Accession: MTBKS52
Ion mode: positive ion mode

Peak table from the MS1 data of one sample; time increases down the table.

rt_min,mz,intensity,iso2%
15.43,611.638,4.2e1,-
15.43,471.350,3.1e1,-
15.44,470.473,4.9e1,-
15.44,689.699,2.5e1,-
15.44,712.664,2.3e1,-
15.44,185.995,1.8e1,-
15.45,696.654,3.6e1,-
15.45,657.586,2.8e1,-
15.45,101.508,2.6e1,-
15.46,482.479,6.9e1,-
15.47,525.519,7.4e1,-
15.47,413.279,4.2e1,-
15.47,572.519,6.4e1,-
15.47,598.584,5.5e1,-
15.47,498.484,5.5e1,-
15.47,659.615,4.6e1,-
15.47,284.905,2.5e1,-
15.47,147.954,1.9e1,-
15.48,101.012,2.6e1,-
15.49,145.960,4.3e1,-
15.49,938.616,1.2e1,-
15.50,546.504,9.1e1,-
15.50,614.565,7.9e1,-
15.50,963.606,3.0e1,-
15.51,660.646,9.1e1,-
15.51,656.628,6.5e1,-
15.51,692.693,5.2e1,-
15.51,146.988,4.1e1,-
15.51,114.016,3.2e1,-
15.52,506.475,7.9e1,-
15.52,688.679,5.9e1,-
15.52,313.899,1.9e1,-
15.53,185.991,2.3e1,-
15.54,504.456,4.1e1,-
15.54,464.431,2.8e1,-
15.54,493.462,2.4e1,-
15.54,754.701,2.2e1,-
15.55,101.512,2.8e1,-
15.56,140.998,8.3e1,-
15.56,497.489,4.1e1,-
15.56,689.680,3.9e1,-
15.56,456.466,3.2e1,-
15.57,628.561,6.5e1,-
15.57,688.663,6.3e1,-
15.57,146.982,3.7e1,-
15.58,643.611,3.1e1,-
15.58,758.685,2.7e1,-
15.58,644.600,8.0e1,-
15.58,537.522,7.6e1,-
15.58,569.582,6.2e1,-
15.58,492.458,5.7e1,-
15.58,480.455,5.1e1,-
15.59,532.479,8.4e1,-
15.59,586.541,7.6e1,-
15.59,100.014,4.5e1,-
15.60,716.695,3.9e1,-
15.61,581.582,7.1e1,-
15.62,623.612,8.3e1,-
15.62,575.557,7.1e1,-
15.62,468.463,5.5e1,-
15.62,670.638,5.4e1,-
15.63,663.679,5.0e1,-
15.63,144.986,9.4e1,-
15.63,518.475,5.4e1,-
15.63,708.713,3.8e1,-
15.63,599.511,2.8e1,-
15.64,487.392,2.6e1,-
15.65,539.531,8.6e1,-
15.65,633.609,7.4e1,-
15.65,589.544,7.1e1,-
15.65,113.015,6.6e1,-
15.65,572.508,6.0e1,-
15.65,732.735,3.9e1,-
15.66,546.503,9.3e1,-
15.66,140.994,6.9e1,-
15.66,672.616,6.0e1,-
15.67,600.544,7.6e1,-
15.67,611.610,5.7e1,-
15.67,645.608,4.7e1,-
15.68,579.561,8.9e1,-
15.69,511.513,5.5e1,-
15.69,718.698,4.2e1,-
15.70,626.548,4.3e1,-
15.70,684.630,4.1e1,-
15.70,689.676,3.9e1,-
15.70,158.968,3.3e1,-
15.71,223.989,9.3e1,-
15.71,535.512,5.4e1,-
15.71,800.527,3.6e1,-
15.71,468.433,3.2e1,-
15.72,658.642,8.7e1,-
15.72,612.634,6.6e1,-
15.73,546.509,8.9e1,-
15.73,674.670,7.5e1,-
15.73,637.652,6.7e1,-
15.73,661.637,4.8e1,-
15.73,655.590,3.9e1,-
15.73,100.013,2.9e1,-
15.74,563.548,8.3e1,-
15.74,614.543,6.1e1,-
15.74,570.622,4.1e1,-
15.74,530.513,2.8e1,-
15.74,188.978,2.2e1,-
15.75,572.526,7.0e1,-
15.75,645.620,6.8e1,-
15.75,1006.537,2.3e1,-
15.76,514.525,6.0e1,-
15.77,535.502,6.0e1,-
15.77,740.690,2.1e1,-
15.78,678.671,8.9e1,-
15.78,537.532,8.8e1,-
15.78,494.464,7.5e1,-
15.78,690.690,6.3e1,-
15.79,605.583,9.1e1,-
15.79,143.964,8.8e1,-
15.79,800.541,2.7e1,-
15.80,688.674,7.8e1,-
15.80,626.602,8.1e1,-
15.80,532.483,7.8e1,-
15.80,527.524,5.0e1,-
15.80,500.525,4.3e1,-
15.80,397.214,2.2e1,-
15.81,560.516,9.3e1,-
15.81,617.572,8.6e1,-
15.81,639.647,5.1e1,-
15.81,146.989,4.9e1,-
15.81,158.967,3.3e1,-
15.82,186.984,7.5e1,-
15.82,112.532,2.6e1,-
15.83,609.627,9.1e1,-
15.84,547.501,5.8e1,-
15.84,544.482,4.5e1,-
15.85,778.517,4.2e1,-
15.85,529.549,2.1e1,-
15.85,111.523,9.1e1,-
15.85,572.531,8.3e1,-
15.85,642.601,7.5e1,-
15.85,752.493,1.9e1,-
15.86,589.539,6.5e1,-
15.87,569.585,7.1e1,-
15.87,689.664,5.3e1,-
15.87,145.951,2.9e1,-
15.88,619.592,8.7e1,-
15.88,656.600,7.3e1,-
15.88,110.020,6.3e1,-
15.89,560.509,9.2e1,-
15.89,546.503,9.0e1,-
15.89,518.467,5.5e1,-
15.90,561.508,6.6e1,-
15.90,692.672,5.4e1,-
15.90,675.641,5.2e1,-
15.90,601.542,4.7e1,-
15.91,586.541,8.8e1,-
15.91,535.505,6.1e1,-
15.91,511.509,6.0e1,-
15.91,547.499,4.8e1,-
15.91,100.009,1.9e1,-
15.91,496.492,9.2e1,-
15.91,506.466,6.3e1,-
15.91,143.958,5.9e1,-
15.92,720.716,4.7e1,-
15.93,690.693,7.2e1,-
15.93,384.350,5.1e1,-
15.93,158.972,5.0e1,-
15.94,635.636,8.8e1,-
15.94,158.960,3.2e1,-
15.94,495.475,2.9e1,-
15.95,714.696,5.0e1,-
15.96,478.451,3.1e1,-
15.96,674.655,9.2e1,-
15.96,651.690,5.0e1,-
15.96,113.019,4.8e1,-
15.97,284.296,9.4e1,-
15.97,110.017,5.3e1,-
15.97,430.913,3.7e1,-
15.97,760.760,2.5e1,-
15.97,449.361,1.5e1,-
15.98,508.492,9.3e1,-
15.98,140.997,4.7e1,-
15.98,715.694,2.4e1,-
15.99,551.520,7.0e1,-
16.00,520.476,8.1e1,-
16.00,615.576,6.3e1,-
16.00,544.490,5.0e1,-
16.02,577.550,8.8e1,-
16.02,647.631,8.3e1,-
16.02,586.539,8.2e1,-
16.02,555.559,7.5e1,-
16.02,480.456,4.6e1,-
16.02,699.621,2.9e1,-
16.02,182.978,7.5e1,-
16.02,326.875,1.8e1,-
16.03,609.617,9.1e1,-
16.03,635.627,8.5e1,-
16.03,631.612,8.1e1,-
16.03,583.601,7.8e1,-
16.03,158.966,4.5e1,-
16.03,703.660,4.1e1,-
16.04,511.512,5.3e1,-
16.04,736.720,3.1e1,-
16.04,486.491,3.0e1,-
16.05,549.522,7.9e1,-
16.05,575.533,7.1e1,-
16.05,677.685,6.8e1,-
16.05,718.714,5.6e1,-
16.06,672.645,7.9e1,-
16.06,498.509,7.9e1,-
16.06,525.511,7.1e1,-
16.07,686.664,7.1e1,-
16.08,583.582,7.4e1,-
16.10,647.625,7.7e1,-
16.10,480.453,5.1e1,-
16.11,700.663,6.9e1,-
16.11,504.466,3.4e1,-
16.12,621.593,8.7e1,-
16.12,520.493,8.6e1,-
16.12,649.646,7.2e1,-
16.13,660.614,8.9e1,-
16.13,625.645,7.2e1,-
16.13,722.565,2.1e1,-
16.13,549.530,6.7e1,-
16.13,110.021,5.7e1,-
16.13,112.520,3.2e1,-
16.13,734.810,2.9e1,-
16.14,454.423,2.0e1,-
16.14,147.938,2.0e1,-
16.15,670.629,6.4e1,-
16.15,338.339,5.7e1,-
16.15,691.661,4.4e1,-
16.15,223.992,3.3e1,-
16.16,600.558,9.0e1,-
16.16,556.565,7.8e1,-
16.16,511.509,5.4e1,-
16.16,468.452,3.0e1,-
16.17,690.688,8.3e1,-
16.17,667.648,5.1e1,-
16.17,757.727,2.1e1,-
16.18,589.557,8.5e1,-
16.18,508.486,8.0e1,-
16.18,633.601,7.4e1,-
16.18,682.649,6.5e1,-
16.18,547.500,5.0e1,-
16.18,937.581,5.0e1,-
16.18,514.534,4.8e1,-
16.18,770.819,2.8e1,-
16.19,551.532,9.5e1,-
16.19,129.990,2.8e1,-
16.21,141.967,6.7e1,-
16.21,482.472,5.6e1,-
16.21,937.554,2.9e1,-
16.22,656.626,8.4e1,-
16.23,223.988,4.2e1,-
16.23,738.716,2.3e1,-
16.24,672.649,8.7e1,-
16.24,452.419,1.4e1,-
16.24,645.612,5.6e1,-
16.24,708.709,5.4e1,-
16.24,111.521,4.7e1,-
16.24,730.716,3.9e1,-
16.25,656.614,7.9e1,-
16.25,103.960,3.3e1,-
16.25,407.329,2.6e1,-
16.26,508.490,7.4e1,-
16.26,684.625,5.5e1,-
16.27,586.533,7.6e1,-
16.27,561.518,6.2e1,-
16.27,487.349,4.7e1,-
16.27,728.727,4.1e1,-
16.28,577.538,8.2e1,-
16.28,535.495,5.9e1,-
16.29,147.938,2.7e1,-
16.29,454.417,2.3e1,-
16.29,539.536,9.0e1,-
16.29,690.687,8.3e1,-
16.29,718.717,5.9e1,-
16.29,139.988,2.4e1,-
16.30,182.981,4.9e1,-
16.30,113.018,1.6e1,-
16.31,642.603,8.6e1,-
16.31,110.022,3.4e1,-
16.32,531.441,4.8e1,-
16.32,478.419,2.7e1,-
16.33,651.643,9.2e1,-
16.33,567.559,9.1e1,-
16.33,560.514,8.9e1,-
16.34,603.537,7.0e1,-
16.34,141.958,4.6e1,-
16.34,566.842,2.2e1,-
16.34,520.500,8.3e1,-
16.34,649.641,7.5e1,-
16.34,726.671,2.8e1,-
16.35,146.983,5.6e1,-
16.35,407.325,3.3e1,-
16.36,683.645,3.8e1,-
16.36,770.828,2.2e1,-
16.37,184.989,8.9e1,-
16.37,654.582,5.6e1,-
16.37,110.019,2.4e1,-
16.37,103.955,2.3e1,-
16.38,666.668,8.8e1,-
16.38,653.647,4.9e1,-
16.38,640.542,3.2e1,-
16.38,111.527,1.6e1,-
16.39,647.625,8.5e1,-
16.39,535.495,6.7e1,-
16.39,661.626,6.1e1,-
16.39,115.092,3.4e1,-
16.40,563.541,7.2e1,-
16.40,532.484,5.8e1,-
16.40,129.987,2.9e1,-
16.40,760.719,2.8e1,-
16.41,672.638,8.7e1,-
16.41,663.655,7.3e1,-
16.41,629.578,6.1e1,-
16.41,543.535,3.2e1,-
16.43,551.520,8.2e1,-
16.43,553.536,7.7e1,-
16.43,699.649,4.1e1,-
16.43,103.958,2.7e1,-
16.44,569.572,7.5e1,-
16.44,937.599,3.7e1,-
16.44,115.089,3.7e1,-
16.45,506.476,5.6e1,-
16.45,610.186,6.4e1,-
16.45,665.652,6.2e1,-
16.45,694.728,4.8e1,-
16.45,705.688,3.3e1,-
16.46,600.545,9.1e1,-
16.46,626.603,7.9e1,-
16.46,397.324,7.7e1,-
16.46,637.619,6.1e1,-
16.47,749.521,4.6e1,-
16.47,585.501,3.1e1,-
16.47,401.929,2.3e1,-
16.48,733.693,2.6e1,-
16.49,508.481,8.6e1,-
16.49,186.984,3.8e1,-
16.50,406.332,8.5e1,-
16.50,668.627,7.2e1,-
16.50,509.451,3.5e1,-
16.51,738.677,2.9e1,-
16.51,468.450,2.8e1,-
16.52,690.694,8.1e1,-
16.52,544.493,5.6e1,-
16.53,512.514,8.6e1,-
16.53,651.637,8.4e1,-
16.53,629.579,6.3e1,-
16.53,143.963,2.7e1,-
16.53,136.022,2.4e1,-
16.54,560.521,9.5e1,-
16.54,666.677,8.5e1,-
16.54,584.483,3.2e1,-
16.55,658.618,8.6e1,-
16.56,678.659,8.6e1,-
16.56,547.491,5.9e1,-
16.56,494.470,5.5e1,-
16.56,697.606,2.7e1,-
16.56,584.675,1.8e1,-
16.57,567.563,9.4e1,-
16.57,730.727,3.5e1,-
16.58,672.637,8.3e1,-
16.58,601.527,6.5e1,-
16.58,484.498,4.5e1,-
16.60,686.646,6.7e1,-
16.60,661.623,5.6e1,-
16.61,553.546,7.8e1,-
16.61,720.708,5.7e1,-
16.62,468.454,2.7e1,-
16.62,674.644,9.5e1,-
16.62,496.493,7.9e1,-
16.62,587.535,6.3e1,-
16.62,641.562,4.2e1,-
16.63,603.563,7.9e1,-
16.63,649.617,6.6e1,-
16.63,625.626,5.8e1,-
16.63,129.990,3.9e1,-
16.64,586.526,6.7e1,-
16.64,667.633,4.5e1,-
16.64,545.445,3.5e1,-
16.65,534.502,8.8e1,-
16.65,577.534,7.7e1,-
16.65,654.620,7.4e1,-
16.65,112.019,2.4e1,-
16.66,690.681,8.3e1,-
16.66,496.482,7.2e1,-
16.66,724.707,3.4e1,-
16.67,623.609,9.4e1,-
16.67,492.443,3.7e1,-
16.67,436.373,3.6e1,-
16.67,672.638,8.3e1,-
16.67,720.722,5.8e1,-
16.67,547.497,5.3e1,-
16.68,539.523,8.2e1,-
16.68,546.494,7.6e1,-
16.68,147.934,1.9e1,-
16.69,265.962,9.2e1,-
16.69,572.512,6.5e1,-
16.70,665.632,4.8e1,-
16.71,567.566,9.1e1,-
16.71,721.564,4.8e1,-
